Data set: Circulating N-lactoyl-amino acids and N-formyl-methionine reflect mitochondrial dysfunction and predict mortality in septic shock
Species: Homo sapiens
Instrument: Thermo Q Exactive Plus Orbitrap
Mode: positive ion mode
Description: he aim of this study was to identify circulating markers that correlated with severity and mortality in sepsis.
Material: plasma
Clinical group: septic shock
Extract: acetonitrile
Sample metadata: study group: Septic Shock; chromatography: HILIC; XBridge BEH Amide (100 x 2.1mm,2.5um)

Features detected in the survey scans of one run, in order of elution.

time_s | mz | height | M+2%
371 | 949.483 | 4.8e5 | -
371 | 728.914 | 4.6e5 | -
371 | 884.020 | 4.6e5 | -
371 | 604.433 | 4.5e5 | -
371 | 850.441 | 4.3e5 | -
371 | 481.930 | 4.2e5 | -
371 | 469.447 | 3.7e5 | -
371 | 572.962 | 2.8e5 | -
371 | 187.025 | 2.7e5 | -
371 | 870.937 | 2.6e5 | -
371 | 788.935 | 2.5e5 | -
371 | 93.667 | 2.5e5 | -
371 | 879.963 | 2.3e5 | -
371 | 944.424 | 2.2e5 | -
371 | 75.556 | 1.6e5 | -
371 | 102.778 | 1.3e5 | -
373 | 919.963 | 9.9e5 | -
373 | 832.899 | 9.1e5 | -
373 | 744.477 | 8.9e5 | -
373 | 960.963 | 7.0e5 | -
373 | 786.953 | 6.9e5 | -
373 | 742.966 | 5.0e5 | -
373 | 966.024 | 4.6e5 | -
373 | 989.984 | 4.4e5 | -
373 | 624.930 | 3.6e5 | -
373 | 606.955 | 3.5e5 | -
373 | 751.397 | 2.6e5 | -
373 | 432.965 | 2.6e5 | -
373 | 973.446 | 2.5e5 | -
373 | 434.984 | 2.3e5 | -
373 | 354.009 | 2.0e5 | -
373 | 419.992 | 1.9e5 | -
373 | 906.972 | 1.9e5 | -
373 | 76.775 | 1.2e5 | -
374 | 269.018 | 1.1e6 | -
374 | 704.953 | 1.1e6 | -
374 | 703.475 | 1.0e6 | -
374 | 128.949 | 9.7e5 | -
374 | 720.014 | 9.6e5 | -
374 | 849.940 | 9.4e5 | -
374 | 691.495 | 9.2e5 | -
374 | 732.497 | 8.9e5 | -
374 | 854.999 | 8.8e5 | -
374 | 660.964 | 8.7e5 | -
374 | 896.001 | 8.6e5 | -
374 | 582.995 | 8.1e5 | -
374 | 510.449 | 8.1e5 | -
374 | 551.451 | 7.9e5 | -
374 | 147.022 | 7.8e5 | -
374 | 802.018 | 7.1e5 | -
374 | 763.020 | 6.8e5 | -
374 | 937.002 | 6.7e5 | -
374 | 78.106 | 5.9e5 | -
374 | 943.923 | 5.9e5 | -
374 | 486.488 | 5.3e5 | -
374 | 251.983 | 4.9e5 | -
374 | 84.556 | 4.9e5 | -
374 | 978.004 | 4.5e5 | -
374 | 873.901 | 4.2e5 | -
374 | 810.915 | 4.1e5 | -
374 | 87.218 | 3.7e5 | -
374 | 932.445 | 3.6e5 | -
374 | 563.431 | 3.5e5 | -
374 | 961.465 | 3.2e5 | -
374 | 542.926 | 3.2e5 | -
374 | 843.520 | 3.1e5 | -
374 | 554.999 | 3.0e5 | -
374 | 984.925 | 3.0e5 | -
374 | 679.515 | 2.9e5 | -
374 | 937.505 | 2.8e5 | -
374 | 990.485 | 2.6e5 | -
374 | 560.981 | 2.4e5 | -
374 | 770.960 | 2.4e5 | -
374 | 106.971 | 2.0e5 | -
374 | 96.329 | 2.0e5 | -
374 | 766.928 | 2.0e5 | -
374 | 253.974 | 1.7e5 | -
374 | 80.769 | 1.6e5 | -
374 | 73.551 | 1.4e5 | -
374 | 80.948 | 1.2e5 | -
375 | 767.937 | 1.0e6 | -
375 | 128.949 | 9.4e5 | -
375 | 674.455 | 7.6e5 | -
375 | 638.011 | 7.5e5 | -
375 | 820.919 | 7.2e5 | -
375 | 838.461 | 5.7e5 | -
375 | 908.482 | 5.4e5 | -
375 | 602.922 | 5.4e5 | -
375 | 902.922 | 5.3e5 | -
375 | 664.996 | 5.0e5 | -
375 | 896.502 | 4.5e5 | -
375 | 268.970 | 4.4e5 | -
375 | 950.961 | 3.8e5 | -
375 | 862.421 | 3.6e5 | -
375 | 996.905 | 3.3e5 | -
375 | 186.979 | 2.8e5 | -
375 | 821.420 | 2.5e5 | -
375 | 597.512 | 2.4e5 | -
375 | 123.003 | 2.3e5 | -
375 | 72.220 | 2.0e5 | -
